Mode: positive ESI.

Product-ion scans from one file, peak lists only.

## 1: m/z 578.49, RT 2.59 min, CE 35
s (>50%)	578.84
m (15-50%)	349.12, 350.29, 366.85, 367.93
w (<15%)	322.24, 335.29, 352.53, 353.24, 354.03, 365.99, 560.52, 562.22, 569.30

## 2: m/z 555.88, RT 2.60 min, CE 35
s (>50%)	512.98, 537.64, 538.44, 556.03
m (15-50%)	300.13, 422.42, 482.25, 490.94, 498.10, 499.65, 512.13, 514.92, 537.00, 546.87

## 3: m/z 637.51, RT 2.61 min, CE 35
s (>50%)	525.22
w (<15%)	581.35

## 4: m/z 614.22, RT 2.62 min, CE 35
s (>50%)	357.11, 595.44, 614.03
m (15-50%)	318.29, 355.28, 356.07, 358.14, 359.17, 374.41, 596.75, 597.80
w (<15%)	471.74, 501.35, 594.72

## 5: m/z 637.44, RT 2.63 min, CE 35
s (>50%)	525.24
w (<15%)	581.32

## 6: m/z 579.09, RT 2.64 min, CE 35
s (>50%)	368.05, 578.96
m (15-50%)	349.23, 350.33, 366.39, 367.05, 369.02
w (<15%)	336.32, 351.29, 352.67, 353.97, 560.54, 561.40, 563.29

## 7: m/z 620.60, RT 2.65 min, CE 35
s (>50%)	603.40
w (<15%)	277.25, 320.95, 491.37, 559.42, 565.33, 602.42

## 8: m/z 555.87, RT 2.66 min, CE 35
s (>50%)	537.40, 538.60
m (15-50%)	311.25, 327.21, 475.01, 491.58, 511.49, 539.72, 546.84
w (<15%)	345.04, 484.88, 492.75, 512.48, 514.38

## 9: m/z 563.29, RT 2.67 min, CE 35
s (>50%)	335.16, 352.30, 352.95
m (15-50%)	334.18, 563.00
w (<15%)	308.30, 333.11, 350.21, 350.86, 401.04, 475.18, 544.61, 545.41, 547.83

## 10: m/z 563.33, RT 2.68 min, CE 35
s (>50%)	352.81
m (15-50%)	334.58, 335.29
w (<15%)	298.81, 308.25, 333.23, 340.69, 350.67, 351.89, 401.07, 475.08, 544.53, 545.38, 563.17

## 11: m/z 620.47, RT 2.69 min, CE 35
s (>50%)	603.31
w (<15%)	277.26, 321.09, 491.38, 559.32

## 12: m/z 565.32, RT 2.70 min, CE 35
s (>50%)	310.23, 327.51, 353.90
m (15-50%)	308.18, 335.28, 336.34, 352.90, 564.94
w (<15%)	309.47, 352.07, 355.11, 509.19, 546.63, 547.46

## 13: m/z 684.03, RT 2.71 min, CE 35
s (>50%)	428.96
m (15-50%)	340.96, 355.10, 358.81
w (<15%)	269.13, 284.92, 325.05, 358.14, 595.24, 596.03, 638.30, 665.43, 666.40, 684.16

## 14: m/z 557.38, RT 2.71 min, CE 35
s (>50%)	313.36, 539.39, 540.69, 542.09
m (15-50%)	429.54, 464.04, 478.68, 493.32, 497.19, 513.80, 530.10, 537.52, 538.58, 555.53

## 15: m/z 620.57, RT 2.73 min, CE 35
s (>50%)	565.31, 603.51
m (15-50%)	564.68, 575.57, 602.72, 620.55
w (<15%)	363.96, 382.91, 392.45, 400.44, 540.74, 542.31, 557.15, 601.91

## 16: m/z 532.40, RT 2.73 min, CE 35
s (>50%)	515.35
w (<15%)	321.10, 403.17

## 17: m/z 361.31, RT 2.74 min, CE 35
s (>50%)	298.28
m (15-50%)	285.19, 361.23
w (<15%)	245.17, 280.31, 286.31, 299.16, 302.96, 305.40, 317.01, 319.55, 343.31, 344.19, 349.56

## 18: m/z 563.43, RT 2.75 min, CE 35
s (>50%)	335.32, 352.94
w (<15%)	281.35, 298.80, 308.27, 333.22, 334.35, 350.59, 352.01, 418.72, 475.18, 545.23, 546.42, 553.91

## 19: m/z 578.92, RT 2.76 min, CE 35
s (>50%)	578.94
m (15-50%)	350.26, 353.04, 353.95, 366.89, 367.94, 560.41
w (<15%)	322.22, 335.22, 336.27, 349.37, 351.34, 369.01, 561.54

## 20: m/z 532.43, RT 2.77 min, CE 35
s (>50%)	515.20
w (<15%)	321.10, 403.24

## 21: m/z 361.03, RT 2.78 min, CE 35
s (>50%)	247.89, 285.14, 299.11, 342.32, 343.31, 351.95
m (15-50%)	249.23, 268.08, 275.08, 288.92, 291.44, 305.16, 319.54, 340.29

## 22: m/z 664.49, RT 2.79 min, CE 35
s (>50%)	647.38
w (<15%)	265.16, 277.25, 309.06, 321.24, 535.30, 603.31, 645.56

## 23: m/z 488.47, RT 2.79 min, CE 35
s (>50%)	471.20
w (<15%)	359.16

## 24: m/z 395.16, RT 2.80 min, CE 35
s (>50%)	335.14, 352.81, 366.81
m (15-50%)	282.32, 333.22, 339.21, 351.34, 353.85, 354.49, 369.01, 377.19, 385.48
w (<15%)	311.04, 389.70

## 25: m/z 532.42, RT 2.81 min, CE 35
s (>50%)	515.31
w (<15%)	403.27

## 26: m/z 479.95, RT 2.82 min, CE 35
s (>50%)	352.98
m (15-50%)	335.30, 352.26, 406.22, 423.45, 424.28, 461.49, 462.35, 480.10
w (<15%)	333.34, 350.75, 422.00, 470.37, 472.14

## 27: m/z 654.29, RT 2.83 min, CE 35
s (>50%)	639.00
m (15-50%)	597.41, 635.53, 636.47, 637.76, 654.06
w (<15%)	313.15, 369.26, 370.38, 398.27, 541.43, 596.62, 598.34, 644.87

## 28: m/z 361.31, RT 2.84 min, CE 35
s (>50%)	343.17
m (15-50%)	216.92, 241.11, 280.36, 285.20, 298.30, 317.13, 319.84, 333.02, 337.54, 338.24, 349.37, 351.92, 361.42

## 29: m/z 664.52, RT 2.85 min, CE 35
s (>50%)	647.34
w (<15%)	265.11, 277.22, 321.16, 353.19, 365.07, 381.33, 535.26, 603.35, 645.44, 646.72

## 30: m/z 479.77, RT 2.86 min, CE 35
s (>50%)	335.32, 352.86
m (15-50%)	256.37, 352.22, 368.97, 399.44, 415.64, 422.20, 424.31, 435.46, 438.23, 461.29, 462.37, 479.72

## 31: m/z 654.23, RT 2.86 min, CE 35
s (>50%)	638.90
m (15-50%)	369.11, 597.34, 635.51, 636.50, 654.35
w (<15%)	313.18, 340.43, 398.26, 425.31, 541.34, 579.48, 589.91, 598.37

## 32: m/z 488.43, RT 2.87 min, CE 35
s (>50%)	471.32
w (<15%)	359.17

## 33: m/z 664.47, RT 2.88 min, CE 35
s (>50%)	645.53, 646.48
m (15-50%)	338.26, 352.27, 353.11, 416.84, 516.19
w (<15%)	335.16, 354.02, 369.45, 399.03, 551.54, 647.49, 654.95

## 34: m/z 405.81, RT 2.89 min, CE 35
s (>50%)	312.28, 362.17, 377.21, 387.44, 388.28, 389.06
m (15-50%)	293.12, 313.35, 314.22, 342.36, 348.98, 378.29, 386.74, 406.15

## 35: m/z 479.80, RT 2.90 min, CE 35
s (>50%)	335.33, 352.94
m (15-50%)	424.26, 435.00, 461.31, 462.28
w (<15%)	351.59, 366.61, 406.25, 422.18, 436.25, 438.33, 455.86, 470.37

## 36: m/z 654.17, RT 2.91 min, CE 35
s (>50%)	597.41, 639.13
m (15-50%)	369.34, 635.41, 636.35, 637.61, 638.51, 653.90
w (<15%)	313.26, 398.38, 541.43, 542.33, 596.72, 598.38

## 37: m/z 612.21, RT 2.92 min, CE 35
s (>50%)	594.40, 611.97
m (15-50%)	295.56, 313.97, 353.11, 354.05, 355.25, 356.36, 538.20, 552.61, 593.68, 603.02
w (<15%)	216.00, 309.03

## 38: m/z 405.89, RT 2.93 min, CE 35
s (>50%)	312.02, 377.23, 387.33
m (15-50%)	293.10, 313.23, 327.51, 335.19, 361.30, 362.07, 378.12, 385.24, 388.18, 389.08, 400.85

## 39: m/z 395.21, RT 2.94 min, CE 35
s (>50%)	335.33
m (15-50%)	352.45, 353.09, 354.11, 367.04, 376.71, 395.19
w (<15%)	282.06, 327.73, 331.27, 339.04, 372.05, 377.35, 386.04

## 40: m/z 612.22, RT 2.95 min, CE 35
s (>50%)	594.48, 611.90
m (15-50%)	313.35, 355.18, 356.26, 372.64, 470.82, 477.34, 485.20, 538.48, 540.43, 568.66, 593.47, 603.26

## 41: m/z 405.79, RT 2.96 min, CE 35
s (>50%)	312.10, 377.26, 387.31
m (15-50%)	293.24, 313.16, 328.20, 361.22, 362.22, 363.06, 364.03, 388.22, 389.14, 389.99, 396.74

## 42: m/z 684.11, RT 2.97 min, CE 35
s (>50%)	429.20, 595.24, 665.49, 666.49, 683.73
m (15-50%)	355.20, 358.54, 427.12, 428.43, 526.30, 596.31, 597.49, 625.31, 664.85

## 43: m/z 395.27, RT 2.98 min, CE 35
s (>50%)	335.20, 352.86, 354.15
m (15-50%)	366.79, 377.29, 395.02
w (<15%)	313.04, 324.53, 333.78, 339.00, 351.00, 378.69, 383.10, 389.22

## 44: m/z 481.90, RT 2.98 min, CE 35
s (>50%)	336.18, 354.05, 354.96, 425.04, 463.27, 481.98
m (15-50%)	327.96, 337.26, 352.94, 407.21, 420.73, 437.33, 438.24, 464.23

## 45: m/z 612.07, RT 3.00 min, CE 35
s (>50%)	355.17, 356.11
m (15-50%)	299.68, 373.01, 593.48, 594.30, 612.08
w (<15%)	284.53, 285.67, 309.28, 313.06, 357.27, 541.14, 594.91

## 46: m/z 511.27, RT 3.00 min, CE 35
s (>50%)	282.13, 299.90
m (15-50%)	299.27, 310.25, 327.86, 492.72, 493.37
w (<15%)	283.22, 300.89, 326.75, 418.88, 455.32, 494.50, 511.12

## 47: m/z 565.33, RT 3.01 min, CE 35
s (>50%)	310.23, 353.93
m (15-50%)	308.22, 309.34, 327.10, 327.88, 335.33, 336.25, 352.96
w (<15%)	282.39, 325.42, 351.75, 355.03, 547.25

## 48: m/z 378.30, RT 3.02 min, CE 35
s (>50%)	310.29, 322.05, 360.25, 378.01
m (15-50%)	265.96, 291.99, 307.96, 312.00, 313.95, 315.32, 323.05, 361.42, 367.83, 374.11

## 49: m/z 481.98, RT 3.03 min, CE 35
s (>50%)	327.16, 336.36, 353.96, 354.99, 425.15, 463.32, 464.29
m (15-50%)	335.44, 337.37, 407.03, 419.92, 426.23, 437.33, 482.31

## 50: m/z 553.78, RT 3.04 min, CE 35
s (>50%)	311.32, 314.82, 327.45, 535.38, 553.84
m (15-50%)	295.44, 296.21, 297.29, 310.26, 313.57, 328.44, 329.19, 480.29, 536.39

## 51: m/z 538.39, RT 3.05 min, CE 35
s (>50%)	282.25, 310.23
m (15-50%)	256.25, 299.91, 327.10, 327.94
w (<15%)	280.21, 281.19, 283.08, 299.07, 300.90, 309.33, 520.26, 521.01

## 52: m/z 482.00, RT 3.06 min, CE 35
s (>50%)	354.20, 425.20, 463.36, 464.33
m (15-50%)	327.07, 327.92, 336.37, 353.26, 355.15, 426.28, 437.14, 438.36, 472.84, 481.76

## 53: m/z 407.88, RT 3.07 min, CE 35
s (>50%)	366.16, 383.90, 401.80
m (15-50%)	335.86, 337.94, 351.48, 365.45, 367.13, 385.09, 389.26, 390.17, 392.25, 402.85, 408.18

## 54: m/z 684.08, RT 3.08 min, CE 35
s (>50%)	429.00
m (15-50%)	340.93, 355.03, 358.64, 595.21, 596.06, 665.23, 666.38, 683.81
w (<15%)	557.65, 609.66, 612.03, 641.58, 642.44

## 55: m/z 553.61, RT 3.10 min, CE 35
s (>50%)	311.19, 328.70, 535.27
m (15-50%)	297.12, 310.27, 313.16, 314.77, 327.46, 509.74, 529.89, 536.36, 537.29, 551.93, 553.82

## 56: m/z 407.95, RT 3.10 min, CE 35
s (>50%)	366.03, 383.90, 401.77
m (15-50%)	337.23, 350.98, 367.03, 385.05, 387.27, 389.43, 390.27, 392.21, 397.57, 402.86, 407.93

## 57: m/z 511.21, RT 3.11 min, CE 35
s (>50%)	282.07, 299.73
m (15-50%)	283.13, 310.21, 327.08, 328.03, 447.28, 455.15, 492.58, 493.37
w (<15%)	296.51, 466.33, 467.47, 501.89

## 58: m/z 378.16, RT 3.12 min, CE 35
s (>50%)	322.08, 360.28, 377.85
m (15-50%)	292.16, 294.14, 296.16, 298.01, 310.12, 315.12, 326.10, 334.32, 359.29, 361.26, 372.16

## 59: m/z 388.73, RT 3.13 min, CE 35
s (>50%)	313.18, 370.28
m (15-50%)	312.29, 332.36, 333.28, 344.32, 351.37, 361.28, 368.17, 369.02, 371.26, 385.55, 386.17, 388.81

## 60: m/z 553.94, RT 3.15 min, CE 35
s (>50%)	297.34, 310.28, 311.21, 313.24, 314.76, 327.93, 328.79, 535.25
m (15-50%)	295.36, 296.25, 313.95, 327.05, 536.37
w (<15%)	298.43
